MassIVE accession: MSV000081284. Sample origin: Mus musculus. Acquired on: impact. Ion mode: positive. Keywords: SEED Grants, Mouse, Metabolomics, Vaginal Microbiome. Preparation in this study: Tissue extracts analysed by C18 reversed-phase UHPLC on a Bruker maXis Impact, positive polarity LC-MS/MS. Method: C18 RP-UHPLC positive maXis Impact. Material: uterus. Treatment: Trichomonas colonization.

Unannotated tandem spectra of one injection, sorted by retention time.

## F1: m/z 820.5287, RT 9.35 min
184.0700 <100> 761.4600 <14> 637.4702 <11> 820.5312 <11> 185.0738 <10> 817.5621 <9> 638.4744 <6> 762.4662 <6> 818.5692 <5> 816.5549 <5>

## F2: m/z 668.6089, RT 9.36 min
283.2584 <100> 311.2890 <99> 668.6080 <38> 284.2623 <22> 312.2925 <18>

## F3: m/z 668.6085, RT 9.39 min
283.2589 <100> 311.2895 <94> 668.6091 <42> 312.2929 <18> 284.2616 <18>

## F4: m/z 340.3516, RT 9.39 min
340.3529 <100> 88.0745 <11> 338.3395 <2> 270.3055 <1> 71.0502 <1>

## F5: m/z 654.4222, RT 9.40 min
654.4254 <100> 283.2586 <21> 297.2741 <15> 311.2900 <13> 269.2445 <11> 651.4055 <5> 312.2903 <5> 226.9506 <3> 284.2646 <3> 370.3231 <3>

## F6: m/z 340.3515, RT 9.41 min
340.3514 <100> 88.0755 <13> 338.3322 <5> 71.0498 <2> 71.0865 <2>

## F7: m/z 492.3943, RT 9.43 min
270.2389 <100> 271.2438 <22> 492.3962 <18>

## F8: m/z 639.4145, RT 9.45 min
639.4138 <100> 283.2578 <22> 311.2863 <10> 255.2283 <6> 312.2901 <3> 284.2596 <3> 447.2851 <3> 333.2025 <2> 311.2463 <2> 226.9472 <2>

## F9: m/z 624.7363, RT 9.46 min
622.0183 <100> 623.0199 <15> 624.7391 <13> 539.9976 <10> 477.9812 <4>

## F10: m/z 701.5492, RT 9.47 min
184.0697 <100> 337.2686 <6> 185.0734 <4>

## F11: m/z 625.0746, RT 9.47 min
622.0183 <100> 625.0750 <19> 623.0212 <17> 539.9966 <11>

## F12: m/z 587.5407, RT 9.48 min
587.5385 <100> 585.7072 <14> 585.3735 <12> 250.1746 <2>

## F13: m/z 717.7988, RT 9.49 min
717.7986 <100> 184.0690 <54> 715.5001 <46> 714.4846 <5> 185.0723 <4> 540.4750 <4> 133.0859 <3> 375.2117 <3> 647.4743 <3> 226.9474 <3>

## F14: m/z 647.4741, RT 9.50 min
647.4744 <100> 645.4594 <14> 644.4507 <12> 625.0759 <11> 335.2134 <9> 391.2358 <3> 625.4016 <3> 624.7401 <3> 625.7448 <2> 336.2208 <2>

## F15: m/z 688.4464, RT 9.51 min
688.4458 <100> 685.4577 <17> 309.2717 <9> 686.4543 <7> 351.2110 <5> 685.7444 <4> 184.0684 <3> 375.2108 <3> 686.0996 <3> 339.2831 <2>

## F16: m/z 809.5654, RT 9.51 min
184.0695 <100> 185.0736 <6>

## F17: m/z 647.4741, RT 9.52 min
647.4741 <100> 645.4548 <22> 644.4472 <15> 624.7402 <10> 335.2164 <9> 391.2408 <7> 625.0690 <3> 336.2191 <3> 313.2650 <3> 625.4070 <3>

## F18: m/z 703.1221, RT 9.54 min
184.0695 <100> 703.1210 <32> 337.2677 <6> 226.9467 <5> 185.0720 <5>

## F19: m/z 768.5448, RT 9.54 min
627.5211 <100> 184.0701 <77> 766.4987 <60> 766.1605 <53> 628.5276 <53> 341.2991 <32> 766.8262 <30> 625.5060 <20> 361.2685 <20> 226.9465 <15>

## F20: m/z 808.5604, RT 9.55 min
184.0693 <100> 146.9790 <9> 805.5363 <7> 622.4781 <6> 185.0723 <5> 746.4683 <4>

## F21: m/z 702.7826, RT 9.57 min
184.0693 <100> 702.7851 <22> 226.9471 <8> 337.2679 <7>

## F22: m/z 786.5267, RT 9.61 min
184.0694 <100> 786.5281 <60> 185.0726 <11> 649.5071 <5> 164.0053 <5> 783.5573 <5>

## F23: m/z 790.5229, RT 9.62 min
787.0300 <100> 184.0699 <82> 787.5310 <69> 786.5244 <36> 790.5201 <25> 164.0048 <25> 788.0280 <22> 649.5071 <20> 647.4919 <17> 747.4807 <12>

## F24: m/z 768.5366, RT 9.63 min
627.5212 <100> 628.5234 <43> 341.2962 <39> 766.4900 <29> 184.0687 <28> 766.8243 <20> 361.2656 <17> 766.1572 <15> 629.5262 <9> 625.5027 <8>

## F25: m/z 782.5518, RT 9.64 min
184.0688 <100> 780.5342 <17> 146.9780 <14> 782.5484 <12> 721.4598 <11> 597.4715 <10> 185.0723 <7> 575.4911 <5> 722.4626 <4>

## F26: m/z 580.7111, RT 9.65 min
580.7089 <100> 226.9495 <5>

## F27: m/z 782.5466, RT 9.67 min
184.0679 <100> 780.5324 <26> 146.9776 <22> 721.4601 <17> 597.4696 <16> 782.5477 <11> 575.4872 <9> 722.4608 <8> 185.0715 <6> 598.4752 <5>

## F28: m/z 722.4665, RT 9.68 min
722.4631 <100> 184.0681 <75> 664.4479 <11> 540.4583 <11> 719.4614 <9> 719.5104 <8> 363.2795 <6> 337.2646 <6> 226.9464 <5> 361.2617 <4>

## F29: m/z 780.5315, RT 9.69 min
184.0679 <100> 780.5331 <31> 146.9778 <29> 721.4595 <19> 597.4722 <19> 575.4894 <9> 598.4711 <8> 185.0715 <7> 722.4600 <7> 86.0941 <4>

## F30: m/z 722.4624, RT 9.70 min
722.4651 <100> 184.0675 <62> 540.4612 <6> 719.4937 <6> 578.5076 <5> 226.9442 <5> 664.4455 <4> 339.2796 <4> 363.2760 <4> 720.5057 <4>

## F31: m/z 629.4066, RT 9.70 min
629.4057 <100> 283.2543 <5> 226.9453 <5> 627.8929 <5> 571.3563 <3> 158.9574 <3> 626.5467 <2>

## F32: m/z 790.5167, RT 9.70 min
184.0678 <100> 649.4993 <34> 790.5121 <32> 787.0233 <30> 787.5185 <28> 164.0037 <26> 647.4854 <26> 747.4738 <18> 627.5132 <13> 786.5209 <13>

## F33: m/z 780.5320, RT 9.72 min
184.0680 <100> 780.5318 <39> 146.9770 <35> 721.4578 <27> 597.4697 <25> 722.4634 <14> 575.4882 <12> 598.4722 <10> 86.0951 <6> 576.4943 <6>

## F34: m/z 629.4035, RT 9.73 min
629.4063 <100> 226.9462 <5> 627.4246 <4> 571.3621 <4> 627.8881 <4> 283.2546 <4> 626.4330 <3> 626.5518 <3> 158.9591 <2> 447.2773 <2>

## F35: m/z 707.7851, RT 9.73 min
707.7860 <100> 184.0678 <53> 528.4556 <9> 705.5023 <7> 705.4526 <7> 652.4486 <6> 705.0899 <6> 216.9170 <4> 129.9825 <3> 352.2093 <3>

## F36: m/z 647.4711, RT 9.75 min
647.4710 <100> 644.4177 <17> 644.0829 <12> 644.7512 <12> 335.2100 <8> 645.0895 <6> 391.2368 <3> 645.4252 <3> 313.2667 <1> 336.2131 <1>

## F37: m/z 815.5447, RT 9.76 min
815.5436 <100> 184.0689 <35> 812.5022 <14> 813.5013 <7> 185.0722 <4> 146.9778 <3> 207.9935 <3> 761.4548 <3> 627.5241 <2> 629.5441 <2>

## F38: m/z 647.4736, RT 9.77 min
647.4731 <100> 644.4183 <10> 335.2116 <10> 391.2363 <5> 644.0809 <5> 644.7545 <5> 645.0920 <3> 313.2681 <2> 392.2417 <2> 645.4439 <2>

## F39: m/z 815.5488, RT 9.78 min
815.5460 <100> 184.0695 <34> 812.4993 <12> 813.5089 <8> 185.0736 <4> 207.9917 <3> 505.3268 <2> 761.4627 <2> 226.9503 <2> 759.4471 <2>

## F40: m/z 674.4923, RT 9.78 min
674.4912 <100> 335.2120 <20> 671.4701 <14> 391.2392 <11> 672.4796 <5> 339.2815 <4> 285.2639 <4> 336.2139 <3> 672.3934 <3> 311.2879 <3>

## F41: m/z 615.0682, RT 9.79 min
615.0684 <100> 613.4276 <16> 275.1598 <5> 282.2745 <5> 283.2698 <5> 475.3016 <3> 612.8870 <3> 331.1775 <3> 612.3984 <3> 158.9630 <2>

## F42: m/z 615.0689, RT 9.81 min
615.0697 <100> 613.4305 <14> 613.1284 <7> 275.1560 <5> 612.8809 <4> 612.4202 <4> 311.3099 <3> 310.3138 <3> 282.2681 <3> 283.2722 <2>

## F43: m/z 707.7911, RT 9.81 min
707.7921 <100> 184.0695 <33> 705.4645 <8> 528.4604 <6> 185.0709 <4> 705.5627 <4> 652.4487 <4> 705.5274 <3>

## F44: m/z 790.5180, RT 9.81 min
184.0687 <100> 649.5042 <42> 164.0051 <40> 790.5217 <36> 747.4778 <26> 650.5036 <21> 627.5239 <15> 771.1618 <15> 603.5209 <15> 120.9642 <15>

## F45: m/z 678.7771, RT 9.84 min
678.7763 <100> 675.4968 <78> 676.4962 <31> 675.4320 <16> 676.4329 <10> 311.2868 <7> 675.9294 <6> 200.9491 <5> 264.2617 <5> 184.0691 <5>

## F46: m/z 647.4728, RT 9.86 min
645.4572 <100> 647.4727 <81> 333.1985 <7> 335.2135 <6> 389.2231 <5> 391.2371 <4>

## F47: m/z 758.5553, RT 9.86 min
184.0695 <100> 756.4896 <14> 756.1540 <11> 756.8244 <10> 758.5554 <7> 185.0719 <6>

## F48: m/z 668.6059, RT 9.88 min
283.2579 <100> 311.2885 <96> 668.6052 <41> 312.2913 <20> 284.2606 <18>

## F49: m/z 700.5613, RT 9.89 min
264.2635 <100> 265.2665 <19> 282.2735 <16> 520.4994 <15> 252.2635 <11> 502.4873 <8> 682.5510 <7> 521.5040 <7> 184.0691 <6> 119.0832 <5>

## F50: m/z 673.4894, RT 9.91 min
673.4877 <100> 671.4736 <94> 283.2564 <9> 335.2133 <9> 333.1982 <8> 284.2609 <8> 311.2848 <7> 391.2370 <6> 312.2931 <6> 389.2216 <5>

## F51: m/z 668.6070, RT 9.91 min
283.2575 <100> 311.2885 <89> 668.6046 <49> 312.2916 <19> 284.2605 <18> 333.1956 <5>

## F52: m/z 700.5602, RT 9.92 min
264.2638 <100> 265.2665 <19> 282.2739 <15> 520.4980 <14> 252.2642 <12> 697.4882 <9> 682.5499 <8> 502.4874 <8> 184.0702 <8> 521.5016 <7>

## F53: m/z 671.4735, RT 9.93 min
311.2884 <100> 283.2579 <99> 671.4738 <89> 668.6067 <37> 284.2613 <25> 312.2914 <23> 669.6096 <22> 333.1978 <8> 389.2251 <5>

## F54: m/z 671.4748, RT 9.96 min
671.4738 <100> 283.2575 <96> 311.2885 <96> 668.6074 <37> 284.2617 <24> 312.2923 <23> 669.6092 <20> 333.1982 <8>

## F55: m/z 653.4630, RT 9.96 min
653.4629 <100> 283.2573 <18> 297.2760 <16> 311.2896 <13> 317.2029 <10> 269.2411 <7> 373.2271 <4> 650.4253 <4> 650.0938 <4> 298.2751 <3>

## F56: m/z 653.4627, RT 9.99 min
653.4633 <100> 317.2043 <20> 283.2577 <18> 311.2883 <10> 269.2434 <9> 297.2726 <8> 373.2291 <7> 337.2677 <5> 318.2099 <4> 634.0842 <3>

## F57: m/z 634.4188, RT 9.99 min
634.4168 <100> 226.9478 <29> 158.9610 <17> 631.6499 <7> 90.9745 <6> 631.4796 <5> 632.1609 <4> 631.4033 <4> 631.9034 <4> 226.9211 <3>

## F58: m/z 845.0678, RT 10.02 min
845.0698 <100> 184.0700 <16> 843.5558 <7> 780.5426 <5> 226.9483 <4> 842.5728 <4> 721.4609 <3> 146.9812 <3> 447.2873 <3> 841.5661 <3>

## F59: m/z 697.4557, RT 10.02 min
697.4571 <100> 226.9457 <16> 311.2876 <15> 264.2616 <12> 309.2730 <12> 694.6245 <8> 695.6320 <6> 695.4486 <5> 695.0994 <4> 361.2249 <4>

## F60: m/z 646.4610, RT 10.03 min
646.4632 <100> 643.7477 <61> 643.4109 <59> 333.1955 <39> 644.0854 <25> 389.2223 <20> 644.4114 <13> 158.9613 <8> 390.2253 <7> 643.4777 <6>

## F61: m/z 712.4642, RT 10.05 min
712.4661 <100> 647.4235 <12> 608.3828 <11> 664.4419 <10> 573.4777 <9> 552.3153 <8> 216.9170 <7> 226.9483 <6> 648.4189 <6> 528.4682 <6>

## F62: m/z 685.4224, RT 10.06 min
683.1133 <100> 685.4225 <91> 682.7823 <79> 683.4464 <73> 683.7817 <28> 184.0701 <19> 311.2887 <13> 226.9480 <10> 297.2699 <7> 668.1776 <6>

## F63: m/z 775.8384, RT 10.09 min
184.0695 <100> 775.8401 <88> 146.9793 <33> 721.4649 <24> 597.4697 <23> 731.4829 <20> 773.5348 <19> 575.4931 <17> 226.9446 <15> 385.2646 <14>

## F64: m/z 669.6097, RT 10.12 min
283.2575 <100> 311.2890 <92> 668.1060 <22> 312.2931 <21> 284.2621 <20> 669.6093 <19> 226.9470 <5>

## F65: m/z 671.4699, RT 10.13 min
311.2892 <100> 283.2574 <88> 668.6052 <38> 668.4370 <38> 669.4540 <30> 671.4744 <26> 669.6105 <24> 312.2915 <23> 668.1044 <20> 284.2608 <20>

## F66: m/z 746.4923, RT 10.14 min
746.4877 <100> 603.5204 <34> 744.8283 <33> 184.0686 <30> 604.5217 <18> 361.2642 <17> 226.9483 <11> 743.4955 <10> 744.4965 <8> 744.7650 <6>

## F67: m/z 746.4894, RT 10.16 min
746.4888 <100> 603.5248 <45> 744.8431 <30> 604.5289 <16> 743.5187 <14> 184.0709 <13> 226.9468 <11> 744.4939 <10> 361.2689 <10> 216.9138 <9>

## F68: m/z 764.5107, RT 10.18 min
623.4941 <100> 624.4963 <47> 761.1609 <35> 761.4993 <33> 760.8266 <28> 184.0692 <28> 761.8312 <14> 226.9467 <10> 625.5024 <9> 762.4901 <8>

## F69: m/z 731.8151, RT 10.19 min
731.8122 <100> 184.0675 <61> 226.9477 <26> 729.4791 <22> 158.9610 <18> 728.4792 <11> 265.9548 <11>

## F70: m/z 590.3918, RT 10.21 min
590.3903 <100> 587.5396 <46> 588.5426 <18> 90.9770 <5> 363.1698 <5> 587.4250 <4> 252.8731 <4> 80.9474 <3> 218.9149 <3> 158.9630 <3>

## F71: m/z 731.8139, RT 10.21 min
731.8120 <100> 184.0684 <41> 226.9445 <23> 729.4973 <15> 320.8555 <7> 339.2793 <7> 158.9602 <7> 728.4951 <6> 388.8427 <6> 683.1103 <5>

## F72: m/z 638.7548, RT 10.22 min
638.7539 <100> 635.4117 <14> 283.2592 <13> 158.9594 <13> 311.2904 <11> 226.9481 <11> 635.6603 <7> 255.2264 <6> 635.1544 <6> 284.2614 <5>

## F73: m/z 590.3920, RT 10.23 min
590.3906 <100> 587.5375 <49> 588.5415 <15> 320.8584 <7> 252.8703 <6> 226.9471 <5> 90.9748 <4> 216.9181 <4> 142.9354 <3> 129.9837 <3>

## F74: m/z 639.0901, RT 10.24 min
639.0922 <100> 283.2589 <15> 226.9454 <14> 311.2897 <9> 200.9489 <9> 158.9627 <6> 635.6686 <6> 284.2568 <6> 265.9557 <6> 255.2240 <5>

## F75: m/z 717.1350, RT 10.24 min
717.1358 <100> 715.5030 <27> 577.5105 <22> 226.9474 <13> 184.0654 <11> 216.9179 <11> 714.4842 <8> 578.5099 <7> 573.4731 <6> 335.2141 <5>

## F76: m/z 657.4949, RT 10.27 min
655.4788 <100> 657.4961 <95> 283.2567 <53> 654.0971 <49> 654.5923 <37> 311.2910 <31> 654.4313 <30> 297.2726 <29> 269.2432 <21> 653.7628 <18>

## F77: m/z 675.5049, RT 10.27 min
675.5049 <100> 673.4923 <12> 654.0971 <10> 184.0700 <8> 226.9460 <8> 653.7656 <8> 653.4335 <8> 335.2155 <8> 265.9577 <7> 391.2475 <4>

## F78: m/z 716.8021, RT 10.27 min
716.8025 <100> 577.5110 <13> 184.0706 <11> 714.4776 <10> 226.9498 <7> 243.9344 <6> 713.4830 <5> 668.1099 <4> 264.2731 <4> 158.9617 <4>

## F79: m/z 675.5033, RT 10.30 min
675.5062 <100> 673.4910 <52> 653.7634 <11> 335.2142 <11> 653.4318 <11> 391.2375 <8> 671.9296 <8> 673.1103 <8> 158.9608 <8> 672.1749 <8>

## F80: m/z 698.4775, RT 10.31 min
698.4756 <100> 226.9469 <38> 158.9591 <15> 696.7752 <11> 629.4597 <10> 359.2128 <10> 311.2948 <9> 184.0682 <9> 309.2663 <7> 631.4733 <5>

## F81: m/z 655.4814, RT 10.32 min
655.4790 <100> 283.2581 <24> 653.7614 <20> 653.4319 <18> 297.2744 <16> 311.2893 <11> 269.2429 <8> 216.9203 <6> 158.9599 <5> 317.2027 <4>

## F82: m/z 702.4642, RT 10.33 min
699.5045 <100> 702.4622 <89> 700.5068 <48> 226.9482 <44> 698.9769 <34> 158.9602 <14> 699.9874 <13> 184.0691 <12> 359.2125 <8> 362.9168 <8>

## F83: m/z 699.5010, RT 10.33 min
699.5032 <100> 226.9478 <32> 697.1215 <19> 697.4568 <16> 158.9605 <10> 697.7885 <10> 629.4705 <9> 696.7797 <9> 359.2163 <8> 119.0825 <6>

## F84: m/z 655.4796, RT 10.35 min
655.4797 <100> 283.2570 <13> 653.4346 <11> 317.2049 <11> 311.2900 <9> 297.2740 <8> 653.7637 <6> 226.9469 <6> 269.2445 <6> 216.9183 <3>

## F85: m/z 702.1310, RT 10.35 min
699.5032 <100> 702.1290 <96> 226.9477 <60> 700.5042 <57> 698.9786 <53> 699.4120 <31> 158.9606 <19> 700.4111 <16> 698.4775 <16> 699.9781 <13>

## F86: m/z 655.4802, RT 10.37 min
655.4802 <100> 283.2592 <13> 317.2031 <12> 311.2904 <8> 269.2436 <7> 373.2264 <7> 297.2716 <6> 226.9472 <4> 653.4289 <4> 284.2628 <4>

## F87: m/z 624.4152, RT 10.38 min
622.0182 <100> 624.4142 <23> 539.9955 <11> 226.9475 <5>

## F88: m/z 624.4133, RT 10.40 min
622.0182 <100> 624.4120 <21> 539.9993 <11> 477.9799 <6> 226.9482 <4>

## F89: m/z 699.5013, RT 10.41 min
699.5043 <100> 697.1255 <52> 226.9473 <48> 696.7894 <34> 697.4530 <27> 158.9627 <13> 697.7874 <13> 362.9221 <12> 294.9354 <7> 673.4415 <7>

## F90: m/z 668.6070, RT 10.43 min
283.2581 <100> 311.2886 <78> 668.6060 <48> 226.9493 <26> 284.2606 <22> 158.9599 <20> 312.2930 <20> 665.4451 <11> 129.9853 <9> 90.9736 <9>

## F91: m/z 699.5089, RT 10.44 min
699.5062 <100> 696.7822 <13> 697.1182 <10> 697.4590 <9> 226.9489 <9> 359.2114 <7> 697.7911 <5> 696.9402 <3> 294.9360 <3> 415.2416 <3>

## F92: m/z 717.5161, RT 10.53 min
717.5157 <100> 335.2152 <27> 461.2736 <11> 659.5167 <6> 226.9431 <5>

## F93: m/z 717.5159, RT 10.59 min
717.5181 <100> 335.2148 <18> 715.4965 <16> 383.3103 <6> 461.2866 <5> 226.9483 <5> 462.2848 <3> 630.4662 <3> 629.4712 <3>

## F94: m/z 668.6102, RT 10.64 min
283.2590 <100> 311.2902 <97> 668.6089 <38> 226.9467 <24> 312.2913 <21> 284.2632 <18> 158.9622 <13> 643.7689 <7> 643.4274 <6> 90.9748 <6>

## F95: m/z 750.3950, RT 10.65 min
709.3704 <100> 710.3745 <50> 711.3676 <47> 712.3742 <16> 226.9483 <7> 713.3734 <4>

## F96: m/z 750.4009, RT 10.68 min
709.3714 <100> 711.3719 <51> 710.3760 <44> 712.3734 <17> 226.9489 <5>

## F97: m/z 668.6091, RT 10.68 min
311.2898 <100> 283.2599 <98> 668.6101 <42> 226.9476 <30> 312.2945 <22> 284.2627 <20> 158.9608 <13> 643.7611 <6> 643.4289 <5> 265.9561 <5>

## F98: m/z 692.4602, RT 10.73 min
692.4593 <100> 226.9479 <45> 216.9196 <26> 309.2767 <21> 311.2922 <16> 218.9137 <12> 158.9619 <11> 352.8981 <9> 90.9770 <9> 265.9529 <9>

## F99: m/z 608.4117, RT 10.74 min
608.4109 <100> 129.9857 <28> 265.9576 <25> 158.9613 <20> 226.9476 <18> 200.9493 <15> 90.9747 <12> 197.9728 <11> 497.2704 <7> 294.9391 <6>

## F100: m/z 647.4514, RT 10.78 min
647.4493 <100> 347.1739 <17> 441.2833 <16> 226.9488 <15> 265.9550 <12> 129.9853 <11> 591.3824 <10> 158.9601 <7> 645.4567 <7> 442.2877 <7>

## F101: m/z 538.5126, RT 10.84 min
264.2649 <100> 265.2683 <20> 282.2747 <16> 252.2653 <12> 283.2786 <6>

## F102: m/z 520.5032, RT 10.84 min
264.2646 <100> 265.2674 <21> 282.2732 <17> 252.2703 <9> 518.3594 <6> 517.3256 <4> 158.9629 <4>

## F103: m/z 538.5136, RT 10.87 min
264.2651 <100> 265.2674 <20> 282.2759 <18> 252.2653 <12>

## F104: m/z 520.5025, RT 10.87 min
264.2657 <100> 265.2701 <20> 282.2740 <19> 252.2633 <11> 283.2822 <6> 216.9204 <5> 517.3672 <5>

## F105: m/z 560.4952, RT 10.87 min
560.4963 <100> 90.9749 <14> 158.9628 <13> 226.9497 <12> 161.0948 <9> 218.9159 <8> 216.9179 <7>

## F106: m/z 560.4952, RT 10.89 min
560.4952 <100> 158.9604 <19> 226.9477 <11> 262.2475 <9> 218.9174 <7> 557.4061 <6> 90.9749 <4> 161.0920 <4> 80.9468 <4>

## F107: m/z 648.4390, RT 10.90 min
648.4384 <100> 226.9496 <10> 441.2864 <4> 291.1093 <4> 158.9617 <4> 347.1688 <3> 442.2857 <3> 235.0522 <3>

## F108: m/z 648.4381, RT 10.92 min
648.4368 <100> 226.9496 <10> 347.1697 <6> 129.9861 <5> 158.9629 <4> 265.9625 <3> 243.9383 <3> 442.2911 <3> 239.9559 <3> 403.2366 <3>

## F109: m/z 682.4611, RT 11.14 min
682.4585 <100> 311.2906 <27> 226.9476 <17> 297.2778 <15> 216.9214 <10> 283.2574 <9> 679.4681 <9> 312.2897 <8> 298.2797 <7> 680.6186 <6>

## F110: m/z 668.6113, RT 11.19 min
283.2603 <100> 311.2903 <87> 668.6132 <55> 312.2949 <28> 226.9491 <27> 284.2636 <20> 158.9618 <10> 129.9872 <5> 313.2972 <4>

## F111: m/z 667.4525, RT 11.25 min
667.4492 <100> 311.2911 <88> 283.2603 <87> 226.9486 <32> 284.2639 <15> 158.9619 <15> 312.2934 <14> 265.9624 <9> 90.9754 <6> 129.9854 <5>

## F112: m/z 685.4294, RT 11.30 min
685.4291 <100> 682.4614 <1>

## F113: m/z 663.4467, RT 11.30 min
495.2601 <100> 551.3223 <76> 607.3837 <48> 496.2623 <33> 552.3264 <31> 439.1991 <24> 663.4468 <22> 608.3893 <21> 440.2027 <9> 609.3911 <7>

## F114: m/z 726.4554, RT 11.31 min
685.4289 <100> 686.4324 <52> 687.4361 <10>

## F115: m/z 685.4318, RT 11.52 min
685.4304 <100> 297.2769 <18> 311.2915 <18> 226.9486 <12> 682.6271 <10> 158.9642 <7> 129.9882 <6> 283.2643 <5> 615.4905 <5> 616.4968 <5>

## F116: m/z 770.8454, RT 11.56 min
226.9497 <100> 362.9240 <27> 158.9631 <18> 430.9071 <17> 265.9579 <8> 727.4689 <8> 294.9362 <6> 129.9861 <5> 90.9777 <5> 626.5212 <5>

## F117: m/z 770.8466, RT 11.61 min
226.9498 <100> 430.9126 <18> 158.9613 <17> 362.9218 <15> 294.9368 <11> 265.9613 <10> 727.4652 <6> 164.0086 <4>

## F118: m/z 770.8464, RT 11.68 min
226.9495 <100> 362.9257 <23> 158.9640 <17> 430.9114 <16> 265.9600 <9> 90.9774 <5> 294.9380 <4> 727.4613 <4>

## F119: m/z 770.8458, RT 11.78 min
226.9497 <100> 362.9247 <28> 158.9630 <16> 430.9126 <11> 265.9601 <6> 294.9341 <6> 90.9766 <5>

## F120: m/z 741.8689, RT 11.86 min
265.9598 <100> 226.9497 <86> 158.9635 <39> 129.9871 <25> 599.5012 <21> 401.9384 <21> 600.5034 <16> 197.9742 <11> 313.2698 <10> 90.9763 <9>

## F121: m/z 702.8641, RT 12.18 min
226.9513 <100> 158.9640 <23> 362.9259 <20> 430.9142 <9> 90.9773 <8> 294.9383 <5> 227.9539 <4>
